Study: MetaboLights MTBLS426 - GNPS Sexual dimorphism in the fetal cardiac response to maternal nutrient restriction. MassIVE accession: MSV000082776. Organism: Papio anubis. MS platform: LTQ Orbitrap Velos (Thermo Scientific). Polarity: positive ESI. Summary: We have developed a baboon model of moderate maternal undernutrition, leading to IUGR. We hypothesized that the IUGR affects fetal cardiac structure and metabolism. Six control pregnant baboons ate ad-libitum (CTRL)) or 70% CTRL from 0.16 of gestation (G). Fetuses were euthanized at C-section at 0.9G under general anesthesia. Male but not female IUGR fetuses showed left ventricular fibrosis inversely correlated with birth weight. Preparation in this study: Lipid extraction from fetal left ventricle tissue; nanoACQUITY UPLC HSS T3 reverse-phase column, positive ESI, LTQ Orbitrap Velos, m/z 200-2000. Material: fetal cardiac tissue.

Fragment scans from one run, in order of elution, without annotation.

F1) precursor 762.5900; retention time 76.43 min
(184.0072, 100);(184.9888, 19);(186.0309, 11);(378.4166, 6);(385.3431, 3);(621.6769, 14);(719.7006, 12);(744.9034, 6);(745.8384, 3)

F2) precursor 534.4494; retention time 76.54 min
(391.0624, 18);(416.4092, 13);(473.7058, 11);(475.5257, 12);(476.4777, 18);(498.4755, 14);(499.5004, 13);(515.6111, 15);(516.5828, 98);(517.4943, 100)

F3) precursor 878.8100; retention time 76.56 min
(576.7886, 4);(577.6901, 85);(578.6927, 44);(579.6751, 98);(597.6666, 5);(603.6964, 7);(604.7659, 24);(605.7114, 100);(623.6526, 4);(861.9827, 17)

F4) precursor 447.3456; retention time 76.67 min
(85.0459, 24);(99.0496, 20);(141.0337, 81);(148.9287, 7);(289.0882, 100);(307.2022, 35);(429.4325, 3)

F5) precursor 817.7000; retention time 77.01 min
(183.9920, 100);(184.9491, 23);(185.9809, 10);(676.5946, 17);(694.6506, 6);(757.6281, 11);(758.6213, 73);(774.7137, 18);(799.7906, 41);(800.7595, 5)

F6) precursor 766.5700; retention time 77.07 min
(184.0073, 86);(493.6738, 3);(526.4458, 11);(625.6640, 100);(707.6635, 27);(723.7053, 10)

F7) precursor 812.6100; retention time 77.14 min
(184.0078, 100);(185.0397, 8);(508.4124, 6);(528.3564, 9);(751.7141, 5);(752.7656, 41);(753.7098, 52);(754.7012, 15);(769.5979, 6);(794.8066, 7)

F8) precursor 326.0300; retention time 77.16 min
(96.9347, 7);(197.0242, 9);(208.1919, 11);(266.1262, 100);(267.2183, 44);(268.1629, 18);(284.1026, 17);(290.3166, 25);(308.3825, 48);(309.3333, 38)

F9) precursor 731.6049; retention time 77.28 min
(184.0653, 100);(392.4042, 7);(393.3787, 8);(463.3457, 6);(607.6856, 6);(633.7217, 15);(713.8477, 19)

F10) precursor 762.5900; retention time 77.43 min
(183.9806, 100);(184.9878, 19);(186.0451, 9);(378.2781, 6);(385.4370, 3);(621.6193, 12);(719.5964, 14);(744.7604, 7);(745.7878, 4)

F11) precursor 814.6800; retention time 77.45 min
(184.0113, 100);(185.0264, 15);(673.6828, 27);(674.6956, 9);(691.7664, 9);(755.7106, 29);(756.7363, 10);(771.6848, 33);(772.6971, 9);(796.9656, 25)

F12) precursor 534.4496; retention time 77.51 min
(295.7554, 14);(452.7246, 11);(464.4942, 12);(476.1251, 28);(490.5532, 11);(498.5331, 22);(499.4573, 17);(516.5278, 100);(517.6293, 41);(525.8718, 12)

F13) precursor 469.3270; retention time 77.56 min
(213.1093, 10);(329.1620, 62);(409.3344, 42);(411.4168, 14);(413.4000, 9);(430.4732, 31);(451.3370, 76);(452.4134, 100);(460.2544, 32);(460.9890, 25)

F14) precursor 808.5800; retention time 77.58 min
(146.9817, 11);(184.0730, 100);(603.5338, 5);(625.5151, 17);(749.5052, 11);(808.5798, 9)

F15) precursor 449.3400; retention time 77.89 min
(85.1107, 25);(141.1166, 46);(142.1537, 38);(179.0152, 27);(290.2219, 46);(291.2212, 56);(389.3700, 49);(391.1636, 38);(431.4191, 100);(432.4834, 27)

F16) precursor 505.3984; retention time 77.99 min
(215.1445, 9);(251.1566, 9);(445.4339, 30);(446.6886, 9);(447.3741, 31);(459.9742, 17);(463.3691, 9);(487.4454, 100);(488.4905, 31);(497.0336, 47)

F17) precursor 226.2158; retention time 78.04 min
(86.1125, 23);(123.1483, 12);(140.0558, 11);(155.1857, 12);(166.1801, 69);(180.1708, 16);(182.1356, 12);(184.1133, 11);(208.1605, 100);(209.1160, 25)

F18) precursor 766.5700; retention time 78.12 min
(184.0267, 69);(493.5479, 4);(526.4467, 5);(625.6763, 100);(707.6605, 30);(723.7430, 9)

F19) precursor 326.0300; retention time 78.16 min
(182.0225, 14);(194.1491, 13);(266.0793, 100);(267.1617, 53);(269.3021, 20);(280.2537, 20);(284.3135, 23);(291.2728, 12);(307.3160, 27);(309.3032, 26)

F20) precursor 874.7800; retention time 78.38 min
(573.6614, 4);(574.8490, 3);(575.6434, 100);(577.6563, 54);(601.6805, 79);(603.6974, 34);(839.9147, 9);(857.9434, 51)

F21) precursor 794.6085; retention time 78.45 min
(184.0071, 32);(521.5455, 11);(523.5516, 8);(526.4025, 3);(549.6981, 7);(653.6697, 100);(735.6711, 12)

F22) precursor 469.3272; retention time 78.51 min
(329.3476, 100);(382.3417, 11);(409.3725, 31);(410.3775, 18);(411.3853, 17);(438.8016, 19);(450.7330, 10);(451.5287, 51);(452.5131, 79);(460.7747, 47)

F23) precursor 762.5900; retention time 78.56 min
(184.0062, 100);(185.0020, 18);(186.0890, 8);(378.3165, 12);(621.7230, 17);(719.6553, 19);(720.6579, 3);(744.7441, 8);(745.7876, 4)

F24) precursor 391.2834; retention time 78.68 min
(113.0654, 21);(148.9361, 100);(166.9358, 18);(261.1045, 12);(279.1311, 81);(373.3361, 4)

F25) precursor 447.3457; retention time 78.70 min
(85.0579, 24);(99.0393, 17);(141.0712, 80);(148.9615, 8);(289.1438, 100);(307.1953, 32);(429.4526, 4)

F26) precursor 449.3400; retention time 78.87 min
(141.1475, 40);(142.1198, 29);(290.2891, 36);(291.2710, 37);(308.2918, 34);(309.3270, 22);(389.2871, 16);(391.3776, 27);(431.5273, 100);(433.1527, 17)

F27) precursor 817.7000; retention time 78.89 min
(184.0479, 100);(185.0524, 24);(186.1557, 10);(676.7518, 16);(694.7538, 8);(757.6353, 11);(758.7163, 91);(774.7899, 23);(799.8830, 35);(800.8010, 5)

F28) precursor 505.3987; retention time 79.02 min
(211.2542, 8);(343.6850, 8);(406.4082, 7);(417.4875, 10);(445.2993, 17);(447.3659, 27);(459.3909, 10);(461.6814, 8);(487.5134, 100);(488.4655, 20)

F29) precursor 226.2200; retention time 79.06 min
(109.0833, 15);(155.0087, 14);(166.1118, 100);(167.1273, 20);(168.0771, 12);(180.1249, 34);(181.8461, 13);(184.1811, 47);(185.0298, 33);(209.1412, 26)

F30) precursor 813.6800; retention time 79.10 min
(184.0181, 100);(185.0256, 4);(528.3978, 4);(673.7724, 6);(753.7195, 8);(754.6990, 9);(755.6688, 5);(771.6558, 11);(795.8777, 20)

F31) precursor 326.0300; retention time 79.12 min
(109.0956, 10);(181.1118, 13);(265.2603, 13);(266.0401, 100);(267.1508, 49);(280.2695, 10);(289.3601, 9);(307.3691, 31);(308.3356, 37);(309.2868, 28)

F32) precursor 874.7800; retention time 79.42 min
(573.6399, 4);(575.6375, 100);(577.6650, 53);(601.6711, 76);(603.6782, 30);(840.0648, 6);(857.9465, 51)

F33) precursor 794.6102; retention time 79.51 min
(183.9727, 34);(521.5692, 11);(523.5806, 11);(526.4243, 3);(549.6497, 11);(653.6571, 100);(734.6556, 3);(735.6271, 18)

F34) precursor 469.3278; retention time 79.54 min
(329.2301, 100);(339.2952, 9);(409.3095, 56);(410.3919, 24);(411.3791, 19);(430.7686, 18);(450.8026, 10);(451.4283, 84);(452.5102, 97);(460.4780, 22)

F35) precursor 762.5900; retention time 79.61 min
(184.0213, 100);(185.0173, 13);(186.1136, 9);(378.3581, 4);(621.7201, 19);(622.6030, 7);(719.6992, 19);(744.7854, 7);(745.7750, 6)

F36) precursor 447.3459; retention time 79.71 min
(85.0424, 27);(99.0845, 20);(141.0497, 90);(149.0090, 8);(288.0397, 4);(289.1620, 100);(307.2385, 37)

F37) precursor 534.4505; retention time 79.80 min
(430.4442, 13);(447.3339, 15);(473.5418, 14);(474.4428, 35);(475.6666, 14);(476.4438, 26);(490.4282, 15);(505.1817, 15);(516.4711, 100);(517.4983, 61)

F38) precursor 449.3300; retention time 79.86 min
(141.1539, 42);(142.1497, 43);(289.2362, 26);(290.1450, 28);(291.2328, 34);(309.3188, 23);(389.2998, 28);(391.3359, 32);(419.3879, 22);(431.3367, 100)

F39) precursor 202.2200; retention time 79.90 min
(83.0916, 4);(142.0936, 100);(143.0147, 8);(160.0886, 12);(184.1975, 26)

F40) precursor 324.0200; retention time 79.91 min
(222.9763, 44);(264.0027, 37);(264.9867, 100)

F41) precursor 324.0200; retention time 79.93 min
(179.0141, 22);(180.2051, 21);(210.0491, 23);(222.0959, 22);(242.1760, 19);(264.2536, 100);(265.2066, 92);(281.0912, 27);(282.2133, 33);(305.3242, 48)

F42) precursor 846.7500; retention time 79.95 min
(547.6047, 41);(549.6457, 43);(573.6332, 55);(575.6396, 100);(577.7224, 5);(601.7274, 15);(787.7126, 4);(788.9283, 3);(811.8844, 7);(829.8968, 47)

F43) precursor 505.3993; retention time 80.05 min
(179.1843, 31);(283.2487, 23);(417.3382, 29);(445.4781, 70);(447.4610, 95);(449.4876, 24);(483.9235, 23);(488.5565, 100);(496.4469, 39);(497.2142, 85)

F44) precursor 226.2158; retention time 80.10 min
(72.0779, 27);(100.0319, 16);(140.1129, 19);(164.1133, 16);(166.0391, 100);(167.0572, 44);(180.1033, 14);(181.0189, 16);(208.2370, 84);(209.1067, 33)

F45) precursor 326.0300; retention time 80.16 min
(183.1166, 16);(253.1874, 11);(266.0977, 100);(267.0454, 69);(268.0877, 17);(269.2751, 25);(283.8704, 19);(307.3353, 31);(308.2985, 60);(309.2443, 36)

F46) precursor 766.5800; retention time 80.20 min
(183.9924, 71);(493.5029, 7);(495.5573, 6);(521.5558, 5);(526.4620, 11);(577.5635, 4);(625.6134, 100);(707.5920, 45);(723.6891, 12);(749.6237, 7)

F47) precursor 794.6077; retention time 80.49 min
(184.0575, 45);(495.5646, 3);(521.6160, 21);(523.6147, 15);(526.5594, 4);(549.6569, 18);(652.8068, 4);(653.7542, 100);(735.7397, 23)

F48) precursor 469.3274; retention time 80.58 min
(329.2795, 100);(330.3208, 12);(409.3100, 52);(411.1848, 14);(430.7134, 27);(433.4724, 11);(439.4767, 20);(451.4778, 95);(452.5186, 57);(460.3090, 19)

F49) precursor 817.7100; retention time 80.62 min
(183.9592, 100);(185.0217, 22);(186.0685, 8);(676.6113, 16);(694.7227, 9);(757.7759, 10);(758.7095, 83);(774.7560, 14);(799.8792, 36);(800.8429, 8)

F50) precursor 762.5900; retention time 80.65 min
(184.0441, 100);(185.0282, 17);(186.0862, 8);(378.4662, 4);(575.6161, 3);(621.6868, 17);(702.7505, 4);(719.7488, 17);(744.7816, 13);(745.8552, 8)

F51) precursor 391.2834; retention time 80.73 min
(71.0538, 11);(113.0426, 28);(148.9664, 100);(167.0214, 21);(261.0487, 12);(279.1186, 96);(373.4614, 5)

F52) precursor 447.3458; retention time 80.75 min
(85.0142, 27);(99.0493, 20);(141.0173, 84);(148.9158, 7);(289.1129, 100);(307.1584, 38);(429.4807, 4)

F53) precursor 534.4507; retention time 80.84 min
(416.4970, 11);(449.4291, 17);(450.7217, 10);(475.6658, 35);(476.5033, 28);(491.3428, 14);(499.3918, 12);(504.8183, 9);(516.4944, 100);(517.4926, 54)

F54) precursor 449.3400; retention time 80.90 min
(141.1294, 43);(142.1431, 34);(289.2914, 24);(290.1907, 43);(291.2343, 60);(389.2694, 21);(391.3011, 34);(413.4859, 21);(431.4534, 100);(432.4792, 20)

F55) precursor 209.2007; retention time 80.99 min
(69.0605, 8);(135.1322, 10);(148.9659, 59);(152.9695, 8);(163.0557, 8);(167.0918, 8);(168.1272, 6);(181.1928, 15);(184.0010, 5);(191.1913, 100)

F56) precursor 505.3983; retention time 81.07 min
(415.4500, 8);(444.9373, 19);(447.4121, 38);(461.4720, 10);(462.4926, 8);(463.2673, 13);(486.5878, 9);(487.5090, 100);(488.4988, 21);(497.0686, 26)

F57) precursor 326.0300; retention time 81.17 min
(200.1038, 8);(251.0872, 7);(266.1089, 100);(267.0995, 38);(284.1917, 7);(290.2913, 10);(291.3508, 11);(307.3684, 22);(308.3199, 64);(309.2221, 12)

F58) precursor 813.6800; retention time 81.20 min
(184.0010, 100);(528.4128, 5);(529.3974, 3);(673.7037, 9);(753.6981, 6);(754.6661, 14);(755.6998, 15);(770.5870, 3);(771.6779, 10);(795.7959, 25)

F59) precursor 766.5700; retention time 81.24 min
(184.0084, 89);(467.5283, 6);(493.5956, 9);(521.5670, 6);(526.5192, 11);(625.7000, 100);(707.0034, 6);(707.7035, 37);(723.7656, 12);(749.7919, 9)

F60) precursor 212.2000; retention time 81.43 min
(72.0699, 40);(111.0063, 9);(124.1446, 6);(125.1134, 9);(141.1590, 13);(152.1584, 35);(169.1517, 18);(170.0992, 23);(194.2299, 100);(195.0954, 17)

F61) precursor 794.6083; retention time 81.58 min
(184.0008, 39);(495.5082, 3);(521.5519, 22);(523.5942, 17);(526.5145, 5);(549.5488, 15);(551.6937, 3);(653.6555, 100);(734.6855, 4);(735.6592, 26)

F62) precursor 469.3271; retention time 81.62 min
(329.2200, 100);(330.1266, 10);(409.3600, 29);(410.3272, 14);(411.1503, 11);(433.3310, 15);(439.4877, 20);(451.4301, 43);(452.4240, 57);(460.8393, 10)

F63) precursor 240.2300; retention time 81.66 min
(125.0917, 10);(154.1283, 9);(155.0933, 9);(180.1369, 46);(181.0475, 93);(181.9642, 93);(198.1646, 26);(212.1246, 11);(222.1475, 100);(223.2123, 54)

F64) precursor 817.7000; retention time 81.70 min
(183.9967, 100);(185.0831, 23);(186.0681, 8);(676.7198, 9);(757.7982, 10);(758.6855, 81);(774.7126, 19);(799.8560, 40);(800.8815, 8)

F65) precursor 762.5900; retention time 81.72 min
(184.0138, 100);(185.0269, 16);(185.9805, 8);(378.3405, 5);(621.6598, 18);(638.6713, 3);(719.5444, 17);(744.8162, 11);(745.8022, 6)

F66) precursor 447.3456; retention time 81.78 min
(85.0477, 24);(99.0389, 18);(141.0967, 81);(149.0335, 6);(289.1396, 100);(307.2218, 34);(429.3983, 5)

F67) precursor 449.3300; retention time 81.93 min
(85.0423, 29);(141.0712, 46);(142.0394, 35);(290.3285, 66);(291.3103, 81);(389.4255, 46);(391.3195, 38);(413.4536, 16);(431.4104, 100);(432.3700, 33)

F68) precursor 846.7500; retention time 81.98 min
(547.5433, 40);(549.5585, 45);(573.5808, 67);(575.5836, 100);(577.6056, 6);(601.6790, 16);(787.7352, 5);(811.9277, 8);(829.8035, 44)

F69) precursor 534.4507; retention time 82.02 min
(384.0348, 16);(447.4109, 17);(449.0884, 16);(474.4770, 45);(475.3787, 24);(476.4137, 18);(488.5837, 27);(490.5124, 18);(516.5654, 100);(517.5148, 75)

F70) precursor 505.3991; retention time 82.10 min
(305.2181, 15);(417.2058, 9);(423.4693, 9);(445.2922, 32);(447.3162, 49);(463.4571, 17);(469.8438, 11);(487.4976, 100);(488.4581, 29);(497.0389, 53)

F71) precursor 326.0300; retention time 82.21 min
(179.1630, 8);(183.1783, 8);(260.2497, 8);(266.0129, 100);(267.0930, 40);(267.9904, 9);(290.3373, 11);(291.3092, 14);(308.3318, 55);(309.2672, 36)

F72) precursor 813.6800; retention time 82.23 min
(184.0292, 100);(528.4492, 6);(673.6832, 8);(753.6063, 13);(754.6849, 13);(755.7262, 6);(770.7349, 4);(771.6359, 10);(794.9943, 3);(795.8392, 20)

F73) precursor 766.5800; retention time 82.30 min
(184.0236, 90);(493.5642, 11);(495.5592, 7);(521.6412, 7);(526.4147, 12);(577.7158, 5);(625.7084, 100);(707.6747, 61);(723.7787, 11);(749.8257, 8)

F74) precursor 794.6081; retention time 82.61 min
(184.0009, 49);(495.4724, 6);(521.6265, 25);(523.5349, 24);(526.4376, 6);(549.5666, 23);(653.6664, 100);(735.6572, 35);(736.7056, 4);(777.7686, 5)

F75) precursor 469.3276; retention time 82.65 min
(329.1475, 100);(330.1999, 11);(409.4035, 36);(410.3671, 7);(430.9046, 6);(433.3109, 8);(439.3777, 9);(451.4311, 50);(452.4437, 50);(460.7121, 16)

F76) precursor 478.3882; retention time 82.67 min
(405.4146, 18);(418.3567, 37);(419.2854, 54);(420.4171, 34);(421.3584, 21);(434.4450, 17);(436.3967, 20);(460.4900, 35);(461.4922, 100);(469.9970, 20)

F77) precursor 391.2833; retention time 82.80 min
(71.0517, 12);(113.0775, 21);(148.9659, 100);(166.9913, 21);(261.2378, 10);(279.1565, 85);(373.4329, 4)

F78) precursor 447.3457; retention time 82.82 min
(85.0471, 27);(99.0579, 18);(141.0898, 83);(148.9658, 8);(289.1641, 100);(307.2491, 39);(429.4448, 5)

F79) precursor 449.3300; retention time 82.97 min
(99.1082, 13);(141.1690, 52);(142.1416, 38);(291.2701, 27);(309.2768, 20);(389.2984, 37);(390.2583, 12);(391.2786, 18);(431.4193, 100);(432.3362, 15)

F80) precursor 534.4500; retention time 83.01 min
(335.6690, 18);(395.3701, 15);(460.3125, 15);(474.2376, 36);(475.4974, 29);(476.4087, 28);(477.2684, 19);(498.7336, 20);(516.5947, 100);(517.5450, 63)

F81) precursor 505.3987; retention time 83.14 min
(329.2890, 10);(429.2178, 12);(431.2299, 11);(445.3661, 22);(446.7125, 9);(447.3581, 11);(463.3443, 9);(487.5080, 100);(488.5201, 28);(497.2833, 22)

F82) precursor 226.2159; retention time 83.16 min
(86.1166, 53);(100.1209, 26);(142.0481, 13);(166.1277, 64);(167.1570, 35);(179.9431, 18);(181.1526, 15);(184.9494, 19);(208.2179, 100);(209.1714, 23)

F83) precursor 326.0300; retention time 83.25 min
(223.2587, 14);(239.1673, 14);(263.2234, 13);(266.2137, 100);(267.1860, 47);(284.2576, 18);(290.3221, 27);(307.3078, 12);(308.3320, 75);(309.3126, 45)

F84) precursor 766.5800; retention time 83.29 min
(183.9898, 89);(467.5061, 6);(493.5469, 9);(521.5462, 11);(526.4490, 14);(577.6274, 8);(625.6188, 100);(707.6317, 67);(723.6909, 9);(749.7227, 10)

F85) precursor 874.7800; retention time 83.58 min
(573.7008, 5);(575.6176, 100);(577.6351, 54);(601.6580, 77);(603.6931, 33);(839.8671, 8);(857.8795, 53)

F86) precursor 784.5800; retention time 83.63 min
(184.0247, 100);(185.0418, 8);(600.7029, 4);(601.6844, 15);(641.7611, 4);(643.7589, 4);(724.6302, 16);(725.6683, 77);(766.7477, 4);(767.6793, 6)

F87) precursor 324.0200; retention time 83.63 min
(222.9764, 30);(264.0029, 44);(264.9867, 100)

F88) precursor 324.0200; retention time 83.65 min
(179.2097, 9);(226.1320, 9);(264.1589, 65);(265.0544, 57);(266.1941, 22);(280.1815, 11);(282.1753, 11);(288.3361, 16);(306.3303, 100);(307.1808, 44)

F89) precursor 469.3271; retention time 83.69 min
(329.2204, 100);(330.2841, 9);(409.3226, 38);(410.2643, 12);(411.4029, 15);(439.3876, 12);(450.4559, 10);(451.4775, 47);(452.5129, 46);(460.7397, 9)

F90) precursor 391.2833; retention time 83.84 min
(113.0613, 28);(148.9524, 100);(166.9443, 25);(261.1990, 11);(279.1100, 98);(373.3720, 5)

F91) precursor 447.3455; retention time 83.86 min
(85.0728, 22);(99.0498, 18);(141.0282, 88);(148.9310, 6);(289.1019, 100);(307.1684, 38);(431.3145, 3)

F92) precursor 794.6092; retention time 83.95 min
(184.0282, 39);(521.6271, 24);(523.7106, 21);(526.5552, 5);(549.6746, 23);(551.6497, 4);(652.8250, 4);(653.7194, 100);(735.7189, 28);(777.8348, 4)

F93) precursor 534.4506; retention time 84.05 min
(447.9365, 14);(449.1360, 18);(473.5727, 17);(475.5164, 18);(476.4348, 41);(499.5768, 15);(506.8033, 14);(516.6612, 100);(517.5681, 57);(525.9736, 14)

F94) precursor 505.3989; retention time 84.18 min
(277.0982, 11);(420.1677, 15);(443.5061, 13);(445.3859, 31);(447.4081, 50);(461.4125, 12);(487.4872, 100);(488.3257, 30);(496.8635, 23);(497.5076, 26)

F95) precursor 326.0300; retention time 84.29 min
(100.1249, 6);(208.0736, 7);(220.2623, 8);(224.1998, 8);(265.9437, 100);(266.9958, 33);(270.0119, 7);(307.3337, 14);(308.2537, 55);(309.2443, 12)

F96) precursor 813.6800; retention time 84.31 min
(184.0048, 100);(185.0380, 5);(528.3329, 6);(529.3173, 6);(673.6863, 12);(753.7460, 11);(754.7083, 16);(755.6617, 15);(771.7155, 12);(795.7026, 24)

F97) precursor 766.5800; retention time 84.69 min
(183.9778, 88);(493.6021, 15);(495.5920, 7);(521.5914, 6);(526.4881, 8);(577.6549, 8);(625.6317, 100);(707.6246, 71);(723.6835, 12);(749.7206, 7)

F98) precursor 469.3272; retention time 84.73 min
(170.9926, 9);(213.2483, 7);(281.1225, 6);(329.2964, 100);(330.3163, 15);(385.4303, 5);(409.2806, 29);(411.3881, 6);(452.4548, 63);(460.8089, 14)

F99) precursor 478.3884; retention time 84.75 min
(391.3218, 19);(416.4297, 21);(418.2014, 24);(419.4299, 52);(420.4752, 20);(421.4007, 18);(459.8144, 30);(460.4908, 100);(461.3410, 71);(469.7358, 17)

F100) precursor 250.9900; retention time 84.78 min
(223.9766, 18);(241.9873, 86);(250.9876, 100)

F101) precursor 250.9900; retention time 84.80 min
(123.0870, 32);(151.1114, 14);(165.1295, 19);(171.0908, 14);(175.0420, 32);(191.1670, 29);(209.2244, 18);(215.1519, 26);(233.2126, 100);(234.2124, 42)

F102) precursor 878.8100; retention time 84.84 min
(577.6610, 85);(578.6827, 59);(579.6765, 95);(597.6188, 25);(599.6651, 13);(603.7242, 8);(604.7342, 25);(605.7018, 100);(623.6542, 13);(861.9439, 17)

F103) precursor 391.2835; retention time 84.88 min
(71.0233, 11);(113.0372, 27);(148.9520, 100);(167.0002, 21);(261.1458, 10);(279.1245, 85);(373.4169, 3)

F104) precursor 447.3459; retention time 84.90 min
(85.0741, 23);(99.0368, 20);(141.0591, 82);(148.9610, 8);(289.1402, 100);(307.2119, 33);(429.3475, 5);(431.2184, 4)

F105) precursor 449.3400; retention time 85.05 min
(142.1745, 40);(289.1890, 28);(290.2264, 32);(291.2120, 42);(309.2762, 29);(389.4106, 15);(391.2686, 28);(419.5105, 16);(431.4579, 100);(432.3694, 17)

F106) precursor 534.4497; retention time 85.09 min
(449.1486, 15);(474.3843, 19);(475.2841, 41);(476.4706, 37);(496.3423, 21);(499.2505, 20);(516.5340, 90);(517.4440, 100);(524.9946, 14);(526.1965, 48)

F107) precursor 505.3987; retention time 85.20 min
(249.3040, 7);(419.3834, 9);(431.3287, 8);(445.2840, 22);(446.4688, 15);(447.3602, 26);(469.4754, 16);(487.5327, 100);(488.3897, 31);(497.0200, 11)

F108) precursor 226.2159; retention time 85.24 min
(86.1032, 57);(100.0513, 49);(122.9705, 22);(155.1210, 21);(162.9793, 21);(166.0511, 72);(167.1338, 28);(181.0138, 31);(185.0168, 40);(208.2542, 100)

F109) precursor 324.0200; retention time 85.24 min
(222.9765, 44);(264.0030, 40);(264.9868, 100)

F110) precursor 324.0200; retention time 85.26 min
(180.8952, 13);(199.1834, 14);(236.2592, 13);(242.3075, 12);(264.1057, 71);(265.1610, 56);(266.1571, 20);(282.1891, 13);(306.3542, 100);(307.2477, 39)

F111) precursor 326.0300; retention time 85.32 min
(226.1976, 10);(232.2813, 10);(236.0836, 13);(266.0391, 100);(267.1580, 60);(280.3110, 15);(291.3270, 12);(298.2522, 13);(308.2094, 64);(309.0345, 13)

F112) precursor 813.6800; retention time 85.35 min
(183.9823, 100);(528.3898, 4);(673.7113, 10);(753.8619, 9);(754.7556, 14);(755.6543, 10);(770.6005, 3);(771.5718, 7);(795.8731, 26)

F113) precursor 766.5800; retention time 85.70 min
(184.0419, 85);(495.6818, 8);(521.7021, 7);(526.4677, 15);(577.7061, 8);(625.6724, 100);(707.6672, 75);(723.6605, 13);(748.7025, 8);(749.6555, 10)

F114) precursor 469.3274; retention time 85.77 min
(329.2162, 100);(330.3266, 12);(409.2976, 21);(410.4529, 11);(411.2616, 12);(425.2735, 5);(433.4679, 12);(451.4311, 51);(452.4233, 54);(460.8270, 8)

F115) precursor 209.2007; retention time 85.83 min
(111.0884, 18);(121.0510, 13);(123.1143, 16);(149.1606, 66);(166.9785, 17);(168.0217, 21);(178.9914, 17);(181.1154, 13);(191.1404, 100);(192.1287, 17)

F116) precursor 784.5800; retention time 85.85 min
(183.9856, 100);(528.4000, 4);(600.6459, 6);(601.6788, 19);(643.8455, 3);(724.6742, 24);(725.6679, 78);(726.6993, 5);(766.8520, 7);(767.7321, 5)

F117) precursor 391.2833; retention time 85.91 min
(71.0360, 13);(113.0440, 24);(148.9648, 100);(166.9799, 23);(261.1751, 11);(279.1512, 95);(373.4529, 6)

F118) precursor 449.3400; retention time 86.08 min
(85.0969, 20);(142.0867, 30);(289.2583, 16);(290.2159, 57);(291.1975, 60);(308.2848, 15);(309.3062, 23);(389.2765, 28);(391.3208, 28);(431.4641, 100)
